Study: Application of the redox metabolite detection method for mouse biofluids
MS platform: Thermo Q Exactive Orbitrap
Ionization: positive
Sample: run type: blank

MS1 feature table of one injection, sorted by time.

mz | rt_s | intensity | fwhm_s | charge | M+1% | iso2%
118.086 | 799 | 2.2e4 | 15 | - | - | -
535.264 | 799 | 1.6e4 | 13 | - | - | -
129.127 | 799 | 1.6e4 | 9 | - | - | -
183.138 | 801 | 2.2e4 | 42 | - | - | -
145.122 | 801 | 2.1e4 | 26 | - | - | -
221.074 | 801 | 1.4e4 | 20 | - | - | -
159.065 | 803 | 2.2e4 | 48 | - | - | -
151.075 | 803 | 1.9e4 | 13 | - | - | -
178.903 | 803 | 1.6e4 | 13 | - | - | -
234.134 | 803 | 1.6e4 | 15 | - | - | -
760.219 | 803 | 1.6e4 | 11 | - | - | -
252.159 | 803 | 1.5e4 | 35 | - | - | -
223.169 | 803 | 1.4e4 | 13 | - | - | -
210.170 | 806 | 2.3e4 | 13 | - | - | -
116.053 | 806 | 2.2e4 | 22 | - | - | -
241.154 | 806 | 2.0e4 | 28 | - | - | -
225.196 | 806 | 2.0e4 | 15 | - | - | -
165.068 | 806 | 1.9e4 | 9 | - | - | -
137.025 | 806 | 1.7e4 | 18 | - | - | -
415.210 | 806 | 1.6e4 | 13 | - | - | -
343.895 | 806 | 1.5e4 | 26 | - | - | -
405.299 | 806 | 1.5e4 | 13 | - | - | -
167.081 | 806 | 1.3e4 | 11 | - | - | -
83.060 | 806 | 1.2e4 | 9 | - | - | -
196.105 | 808 | 2.3e4 | 13 | - | - | -
218.948 | 808 | 2.1e4 | 13 | - | - | -
217.107 | 808 | 2.1e4 | 15 | - | - | -
126.091 | 808 | 1.9e4 | 11 | - | - | -
116.071 | 808 | 1.8e4 | 20 | - | - | -
111.055 | 808 | 1.7e4 | 20 | - | - | -
150.128 | 808 | 1.2e4 | 9 | - | - | -
187.133 | 810 | 2.2e4 | 33 | - | - | -
117.102 | 810 | 1.9e4 | 26 | - | - | -
148.025 | 810 | 1.8e4 | 18 | - | - | -
293.174 | 810 | 1.5e4 | 11 | - | - | -
305.268 | 810 | 1.4e4 | 9 | - | - | -
223.096 | 812 | 2.0e4 | 33 | - | - | -
197.117 | 812 | 1.7e4 | 11 | - | - | -
157.086 | 812 | 1.5e4 | 15 | - | - | -
145.122 | 814 | 1.7e4 | 9 | - | - | -
91.054 | 814 | 1.6e4 | 18 | - | - | -
448.349 | 814 | 1.6e4 | 11 | - | - | -
184.920 | 814 | 1.6e4 | 15 | - | - | -
116.002 | 817 | 1.7e4 | 26 | - | - | -
187.945 | 817 | 1.6e4 | 9 | - | - | -
261.120 | 817 | 1.1e4 | 9 | - | - | -
326.146 | 819 | 2.2e4 | 20 | - | - | -
452.880 | 819 | 2.1e4 | 18 | - | - | -
343.895 | 819 | 2.0e4 | 15 | - | - | -
247.226 | 819 | 1.9e4 | 24 | - | - | -
182.009 | 819 | 1.9e4 | 11 | - | - | -
218.936 | 819 | 1.8e4 | 11 | - | - | -
120.089 | 819 | 1.7e4 | 11 | - | - | -
173.165 | 819 | 1.6e4 | 13 | - | - | -
146.925 | 819 | 1.5e4 | 15 | - | - | -
198.949 | 819 | 1.4e4 | 9 | - | - | -
237.196 | 821 | 2.2e4 | 22 | - | - | -
261.946 | 821 | 2.1e4 | 13 | - | - | -
162.076 | 821 | 2.1e4 | 42 | - | - | -
133.101 | 821 | 2.1e4 | 9 | - | - | -
213.185 | 821 | 2.1e4 | 24 | - | - | -
251.070 | 821 | 1.8e4 | 20 | - | - | -
173.117 | 821 | 1.8e4 | 9 | - | - | -
172.097 | 821 | 1.6e4 | 9 | - | - | -
87.044 | 821 | 1.3e4 | 9 | - | - | -
121.101 | 823 | 2.0e4 | 9 | - | - | -
235.153 | 823 | 1.7e4 | 13 | - | - | -
170.117 | 823 | 1.6e4 | 18 | - | - | -
476.198 | 823 | 1.3e4 | 11 | - | - | -
327.077 | 825 | 2.3e4 | 9 | - | - | -
171.959 | 825 | 2.3e4 | 31 | - | - | -
191.128 | 825 | 2.2e4 | 11 | - | - | -
251.046 | 825 | 2.0e4 | 15 | - | - | -
221.138 | 825 | 1.8e4 | 9 | - | - | -
380.873 | 825 | 1.5e4 | 15 | - | - | -
305.268 | 825 | 1.3e4 | 20 | - | - | -
213.148 | 825 | 1.3e4 | 11 | - | - | -
116.107 | 825 | 1.2e4 | 9 | - | - | -
268.103 | 828 | 2.1e4 | 37 | - | - | -
557.246 | 828 | 1.8e4 | 9 | - | - | -
116.053 | 828 | 1.6e4 | 18 | - | - | -
217.180 | 828 | 1.5e4 | 9 | - | - | -
297.082 | 828 | 1.5e4 | 11 | - | - | -
124.097 | 828 | 1.2e4 | 15 | - | - | -
115.075 | 830 | 2.2e4 | 35 | - | - | -
126.091 | 830 | 2.1e4 | 20 | - | - | -
179.128 | 830 | 2.1e4 | 28 | - | - | -
225.196 | 830 | 2.0e4 | 15 | - | - | -
151.075 | 830 | 1.9e4 | 20 | - | - | -
137.025 | 830 | 1.6e4 | 24 | - | - | -
284.294 | 830 | 1.5e4 | 9 | - | - | -
418.893 | 830 | 1.5e4 | 9 | - | - | -
277.179 | 830 | 1.4e4 | 9 | - | - | -
218.936 | 832 | 2.3e4 | 139 | - | - | -
184.920 | 832 | 1.8e4 | 9 | - | - | -
188.941 | 832 | 1.8e4 | 174 | - | - | -
166.097 | 832 | 1.3e4 | 15 | - | - | -
166.064 | 834 | 2.2e4 | 121 | - | - | -
198.112 | 834 | 1.8e4 | 13 | - | - | -
322.294 | 834 | 1.8e4 | 83 | - | - | -
